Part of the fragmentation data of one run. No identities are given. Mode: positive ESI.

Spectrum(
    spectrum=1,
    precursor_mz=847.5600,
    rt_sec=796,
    mz=[770.4916,552.3091,219.2078,798.5237,524.2529,774.4591,812.4950,580.2515,829.5288,574.1637,762.1022,468.2133,718.4364,787.5464,606.3248,830.6583,802.3022],
    abundance=[999,559,110,75,44,44,44,43,39,33,30,28,26,23,23,22,20]
)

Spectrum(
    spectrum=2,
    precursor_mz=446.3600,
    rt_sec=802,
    mz=[180.0703,414.3637,386.3752,120.0993,413.7632],
    abundance=[999,571,192,174,35]
)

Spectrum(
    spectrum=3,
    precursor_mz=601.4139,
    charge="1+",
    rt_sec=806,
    mz=[489.2550,357.1464,541.5577,490.1333,240.0432,185.2131,440.5060,96.8884,266.9576,284.3524],
    abundance=[999,718,664,657,606,590,583,562,560,556]
)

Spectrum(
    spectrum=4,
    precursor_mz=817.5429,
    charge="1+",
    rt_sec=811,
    mz=[283.0009,535.4641,557.4272,575.4409,264.9507,799.5162,547.2667],
    abundance=[999,296,278,50,28,25,21]
)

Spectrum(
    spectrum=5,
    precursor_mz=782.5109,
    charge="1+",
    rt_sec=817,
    mz=[219.1747,260.1648,346.1767,303.1709,203.1433],
    abundance=[999,509,361,242,23]
)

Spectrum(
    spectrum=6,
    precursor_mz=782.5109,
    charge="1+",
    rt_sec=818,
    mz=[564.3370,260.1422,346.1485,303.1575,219.1612,244.1445],
    abundance=[999,384,319,74,38,26]
)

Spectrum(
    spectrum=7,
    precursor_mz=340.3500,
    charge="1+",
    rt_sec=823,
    mz=[322.3462,304.3773,323.3676,305.3458,269.3217,255.3116,199.2391,213.2628,227.2586,111.1334,150.1924],
    abundance=[999,523,243,118,35,32,25,25,23,21,20]
)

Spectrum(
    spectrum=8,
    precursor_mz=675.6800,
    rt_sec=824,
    mz=[184.0736,185.0771,186.0775,338.3392,245.1467,340.6907,129.8701,485.5314,387.0959,196.2011,95.8561,213.9473,582.4509],
    abundance=[999,274,87,79,42,41,40,39,39,37,34,33,31]
)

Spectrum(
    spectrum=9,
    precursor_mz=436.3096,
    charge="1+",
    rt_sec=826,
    mz=[376.2895,436.3110,394.3000,98.9754],
    abundance=[999,834,183,40]
)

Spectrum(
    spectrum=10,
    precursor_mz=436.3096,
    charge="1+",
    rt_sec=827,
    mz=[376.3342,418.3321,391.2403,394.2636,419.4087,377.3035],
    abundance=[999,50,44,32,27,23]
)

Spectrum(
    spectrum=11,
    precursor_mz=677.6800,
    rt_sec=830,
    mz=[339.3353,338.3597,340.3571,661.4262,617.3699,619.4746,659.3029,633.3436,184.1173,660.4194,322.3280,593.2520,592.3967,641.4645,618.3441,547.4329,588.8393,504.5295,601.5607,471.2663,634.1962],
    abundance=[999,535,488,267,116,85,80,75,58,57,53,43,40,32,31,29,26,23,23,22,20]
)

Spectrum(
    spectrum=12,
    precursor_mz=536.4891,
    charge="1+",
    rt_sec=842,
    mz=[379.2920,519.4114,239.1238,133.0404,518.2030,273.1339,379.9444],
    abundance=[999,422,399,48,29,28,21]
)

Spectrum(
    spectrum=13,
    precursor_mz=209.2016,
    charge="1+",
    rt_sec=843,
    mz=[191.0959,149.0618,167.0844,139.1174,182.2043,152.1890,192.1464,100.1044,151.0961,163.1667,166.1894,69.0333,173.1740,123.0999,121.1404,167.9857],
    abundance=[999,550,361,342,338,157,138,134,91,85,51,42,35,32,23,20]
)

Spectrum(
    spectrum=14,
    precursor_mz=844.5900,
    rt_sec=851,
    mz=[788.4900,626.4545,835.0164,784.3138,408.4072,325.2066,780.9003,552.3906,826.6497,732.4114,759.2269,635.4240,762.4724,741.5084,798.6731,644.4170,649.6866,625.5175,583.5023,793.5621,808.3046,220.1197,785.6570,836.2380,812.8787,251.0614,806.6420,331.3381,824.2552,755.2792,624.3134,369.3026,809.5359,394.3732,801.1584,614.4485],
    abundance=[999,234,135,118,111,107,107,105,96,85,85,79,76,75,68,66,62,60,57,56,55,54,49,49,48,47,46,46,39,39,38,37,37,36,34,32]
)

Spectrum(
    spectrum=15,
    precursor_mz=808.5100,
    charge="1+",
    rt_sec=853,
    mz=[808.5155,370.1746,371.1777,589.3450,590.3478,152.0070,219.1747,372.1800,241.1568,588.3430,220.1782,242.1602,153.0107,243.1633,221.1812],
    abundance=[999,170,163,115,97,91,51,50,50,38,32,31,10,7,5]
)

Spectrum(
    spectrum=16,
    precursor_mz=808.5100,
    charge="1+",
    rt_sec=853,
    mz=[589.4199,590.4162,370.2353,588.4186,371.2274,372.2168,241.1830,242.1898],
    abundance=[999,633,380,353,338,108,62,44]
)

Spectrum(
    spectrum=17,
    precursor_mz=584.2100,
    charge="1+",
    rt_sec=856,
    mz=[237.0799,239.0764,238.0803,313.0958,311.0988,312.0995],
    abundance=[999,540,320,60,51,29]
)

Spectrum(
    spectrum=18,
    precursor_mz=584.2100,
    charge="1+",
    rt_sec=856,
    mz=[535.1099,237.0858,239.1089,238.1047,373.1018,533.6968],
    abundance=[999,144,103,65,40,37]
)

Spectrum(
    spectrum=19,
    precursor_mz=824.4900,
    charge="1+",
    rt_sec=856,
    mz=[824.4901,768.4496,767.4432,549.2761,605.3410,386.1746,330.1064,606.3239,269.9847,204.0718,185.2348,456.4931,579.8273,360.3215,391.0757,357.1921,166.1426],
    abundance=[999,126,103,45,42,40,28,26,26,24,24,22,22,21,21,20,17]
)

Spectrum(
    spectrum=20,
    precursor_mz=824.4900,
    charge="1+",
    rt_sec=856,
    mz=[605.3890,767.5458,606.3613,768.5138,604.3604,766.5586,568.3600,549.4053,769.3688,386.1945,519.4351,739.2123,807.7448,518.4315],
    abundance=[999,946,909,632,383,144,89,61,59,59,44,40,39,34]
)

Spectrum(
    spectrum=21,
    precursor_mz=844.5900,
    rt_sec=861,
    mz=[626.3870,408.2078,760.3354,784.3839,759.3376,727.3489,454.9582,520.2505,801.1938,796.5117,714.4883,826.6715,746.4204,756.5635,496.0369,787.3123,768.8254,790.6891,740.6349,309.2509,764.7080,539.5585,786.6136,591.2794,803.3084,502.9825,732.2207,588.6287,547.6287,694.5616,582.0739,406.1193,726.5663,755.9487,619.7194,395.4349],
    abundance=[999,950,788,767,677,498,490,454,438,382,368,357,346,314,299,263,263,261,252,240,236,223,216,216,216,215,210,184,181,180,170,170,168,147,139,109]
)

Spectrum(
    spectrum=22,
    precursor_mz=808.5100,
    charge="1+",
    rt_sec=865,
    mz=[808.5151,371.1776,370.1744,589.3445,590.3474,152.0070,372.1803,219.1747,241.1566,220.1781,242.1601,588.3415,153.0111],
    abundance=[999,140,139,98,98,80,45,44,37,29,27,26,6]
)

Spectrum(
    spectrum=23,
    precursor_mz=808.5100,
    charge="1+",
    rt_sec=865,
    mz=[590.3507,589.3723,370.1066,371.1614,588.4081,752.4913,372.1702,790.4642,241.2579,623.6655,242.2078,723.2827,696.4682,751.3420,243.3085],
    abundance=[999,746,395,332,194,193,123,57,51,46,41,37,32,31,28]
)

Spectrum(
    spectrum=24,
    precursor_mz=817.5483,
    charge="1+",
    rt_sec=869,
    mz=[219.1626,744.4583,688.4143,743.6608,632.3426,687.7473,576.2163,520.0621,203.1342,800.7337,179.0775,817.5463,799.6371,235.2470,742.4798,772.5934],
    abundance=[999,597,247,164,99,61,55,42,41,39,38,37,30,25,24,23]
)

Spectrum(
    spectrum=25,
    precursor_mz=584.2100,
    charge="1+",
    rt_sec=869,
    mz=[237.0797,239.0760,238.0801,313.0949,219.1743,311.0998,538.3695,479.6648,529.4415,436.8438,274.8624,178.0350,107.0200],
    abundance=[999,489,279,79,51,43,31,31,30,28,26,25,23]
)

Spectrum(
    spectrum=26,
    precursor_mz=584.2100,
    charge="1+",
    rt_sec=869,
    mz=[535.2037,567.4037,237.0118,239.0559,238.1053,566.5729,371.2660,534.0937,373.0906,524.4112,498.9860,219.2298,372.3060,565.6433,549.3261,500.0389,453.1496,283.1813],
    abundance=[999,299,160,122,89,88,83,62,52,46,43,38,34,33,26,25,24,21]
)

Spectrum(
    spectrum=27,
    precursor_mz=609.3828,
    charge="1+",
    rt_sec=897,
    mz=[363.1727,307.1101,135.0809,419.2346,355.0726,383.1253,448.2007,347.6646,175.8672,101.9484,321.1754,541.3484,290.9996,129.0631,323.8132,422.9258,229.8252,145.9709,259.1942,139.9958,95.0485],
    abundance=[999,247,235,138,79,44,41,37,37,36,36,35,35,35,34,33,33,33,32,30,30]
)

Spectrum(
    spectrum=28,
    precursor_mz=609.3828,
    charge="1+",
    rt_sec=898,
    mz=[475.1514,419.1585,591.4205,553.3855,549.2391,551.2136,592.3734,363.1825,573.3480,548.5342,521.3027,590.3786,535.3573,421.2520,533.1400,565.2386,523.8334,524.8577,581.1238,509.3058,577.2216,479.4438,435.4884,383.2619,409.2542,405.2195,393.0717,337.2343,505.0076,379.2210,461.2177,451.1327,193.1125,449.4268,181.0570,527.2966],
    abundance=[999,879,564,367,297,281,257,202,118,103,101,101,93,93,83,70,66,66,66,64,64,63,63,60,60,59,54,53,53,53,53,51,48,44,43,43]
)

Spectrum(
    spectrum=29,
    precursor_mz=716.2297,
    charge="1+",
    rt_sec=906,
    mz=[355.0703,237.0798,341.0183,359.0296,281.0519,285.0103,299.0617,429.0895,223.0639,266.9996,149.0447,225.0429,371.1009,221.0852,207.0313,400.9886,327.0654,311.0980,415.0333,163.0592,297.0833,669.8848],
    abundance=[999,574,483,298,258,225,167,144,139,110,101,76,50,47,32,26,26,25,22,21,20,20]
)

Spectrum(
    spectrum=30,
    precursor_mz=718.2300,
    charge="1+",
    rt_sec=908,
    mz=[669.1039,683.1224,431.0534,447.1061,429.0353,430.0520,667.9865,373.0735,446.0865,653.0709,445.0729,355.0677,371.0897,357.0773,372.1144,700.6280,356.0618,521.1356,701.5027,297.0639,299.0820,651.7051,281.0958,658.3961],
    abundance=[999,425,345,254,190,125,115,95,86,84,82,79,79,57,49,44,42,31,28,28,28,24,23,21]
)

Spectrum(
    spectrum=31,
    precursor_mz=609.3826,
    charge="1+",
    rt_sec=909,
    mz=[609.3880,591.1445,549.2615,592.2272,551.2865,355.0858,550.1473,479.1956,573.2029,553.4440,477.3449,535.3406,521.2581,463.1322,525.1260,524.2426,451.0647,337.1218,564.7090,475.1703,470.3538,469.3224,503.3221,309.1118,423.2197,566.2705,565.3285,601.0248,533.3881,574.3104,363.2231,184.0859,343.2616,459.1506,421.3341,480.0536],
    abundance=[999,731,640,546,424,173,155,143,140,127,125,123,123,109,104,96,89,83,79,75,73,72,72,71,68,68,67,66,65,65,64,63,62,62,57,57]
)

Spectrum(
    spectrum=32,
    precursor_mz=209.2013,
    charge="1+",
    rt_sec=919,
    mz=[191.0921,149.1053,166.9481,182.1998,139.1408,152.1517,192.1928,153.1027,135.1532,151.1628,124.1260,121.1554,133.0863,123.0863,138.1720,165.1744,109.0450],
    abundance=[999,482,378,315,211,190,98,81,65,61,38,37,34,29,22,22,22]
)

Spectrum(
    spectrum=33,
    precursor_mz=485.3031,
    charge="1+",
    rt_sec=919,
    mz=[256.2637,181.0846,164.9198,195.1001,123.0418,223.0920,325.1601,353.1927,281.1379,330.1745,397.2239,425.1788,391.1691,197.0795,239.1258,133.0853,295.1601,239.0859,237.1082,477.5510,404.0132,441.3569,268.2562,174.1464,432.9462,118.8821,141.1317,173.7897,112.1525,353.1482,175.8767,301.3452],
    abundance=[999,916,731,679,630,625,576,535,456,444,432,422,406,399,394,370,365,352,347,328,326,321,310,310,309,303,300,299,283,278,271,271]
)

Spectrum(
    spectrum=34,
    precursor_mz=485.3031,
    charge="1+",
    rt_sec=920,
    mz=[467.3460,425.2237,427.0326,397.3018,353.1795,355.2482,359.2844,468.3408,400.9975,238.9138,297.1848,466.4163,424.4112,476.1196,411.3044,313.1797,370.9903,341.1997,293.0424,403.1118,311.2042,291.2193,400.1427,409.2633,449.4877,453.4221,423.4838,440.7218,381.0378,181.0790,253.1980,237.1576,365.1201,177.1263,325.0602,367.3930],
    abundance=[999,558,468,185,171,156,142,140,134,128,122,119,117,112,107,93,90,89,87,83,81,78,74,70,70,70,66,66,66,65,63,61,61,60,59,58]
)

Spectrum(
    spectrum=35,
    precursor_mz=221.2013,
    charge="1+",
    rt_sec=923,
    mz=[203.2447,175.1051,193.1980,163.1374,204.2058,161.1605,179.1878,113.0765,147.1359,155.2009,162.1515,133.1370,177.1747,136.1288,180.1335,125.1208,197.0161,121.1080],
    abundance=[999,250,210,209,180,177,144,107,75,67,59,55,41,27,26,25,24,21]
)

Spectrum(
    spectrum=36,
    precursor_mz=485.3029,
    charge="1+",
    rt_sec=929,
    mz=[181.0840,195.0995,344.1910,239.1262,164.9217,329.1724,330.1770,209.0788,197.0777,133.0873,325.1656,123.0414,353.1918,267.1184,251.1635,255.1201,328.1448,237.1537,277.3202,245.2195,179.1016,136.0169,165.1091],
    abundance=[999,872,667,567,543,530,519,482,463,458,440,439,434,366,344,323,298,283,269,267,263,260,256]
)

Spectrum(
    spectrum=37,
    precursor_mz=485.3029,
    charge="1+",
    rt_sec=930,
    mz=[467.3027,425.2306,468.4472,427.3005,353.1836,426.4180,411.0923,476.3600,466.4130,359.3210,449.3580,365.1730,429.3716,295.1886,355.1774,442.3552,397.2793,402.9797,441.2476,477.0507,371.2045,400.1894,422.3555,443.1350,223.1699,439.3483,281.3074,267.1838,335.2615,385.2522,181.1698,399.1545,369.4387,253.1986,325.1918,329.3357],
    abundance=[999,631,298,247,242,226,215,208,206,199,178,172,172,148,143,142,134,133,131,131,131,128,109,104,100,95,93,92,90,85,84,83,83,81,81,77]
)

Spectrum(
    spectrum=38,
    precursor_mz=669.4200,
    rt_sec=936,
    mz=[555.3026,499.2408,611.3673,500.2461,556.3043,612.3728,283.2632,387.0952,274.0592,150.0509,512.0079,102.1280,135.9333,353.9190,637.3671,149.0551,508.2971,560.7795,366.2240,133.1042,90.8643,402.7736],
    abundance=[999,732,331,223,198,168,148,87,68,66,63,61,61,61,60,60,59,59,57,55,54,52]
)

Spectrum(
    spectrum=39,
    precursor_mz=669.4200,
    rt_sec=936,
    mz=[611.2767,609.3359,651.4407,583.8385,581.3655,650.6700,539.3669,613.4136,606.2015,595.3258,633.3366,612.1718,575.4493,624.9232,627.4962,652.4789,639.1285,469.4338,551.2618,365.4282,409.2151,634.3096,607.4199,283.2294,284.2824,425.2034,367.3095,625.6271,439.3025,643.2694,660.6104,481.3921,584.5793,587.5468,475.3588,381.0303],
    abundance=[999,176,163,98,88,73,70,69,68,65,62,62,53,49,49,49,48,46,43,42,41,40,37,36,35,34,34,33,33,32,31,30,30,29,28,27]
)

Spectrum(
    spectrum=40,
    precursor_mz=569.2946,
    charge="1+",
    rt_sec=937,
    mz=[457.1703,401.1075,513.2331],
    abundance=[999,241,115]
)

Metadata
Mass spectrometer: LTQ Velos ETD
Study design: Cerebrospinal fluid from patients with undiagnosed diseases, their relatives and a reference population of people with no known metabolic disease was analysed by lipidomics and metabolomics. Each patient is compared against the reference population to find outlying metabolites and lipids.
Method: LC-MS/MS lipidomics, positive mode
Run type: pooled QC
Study: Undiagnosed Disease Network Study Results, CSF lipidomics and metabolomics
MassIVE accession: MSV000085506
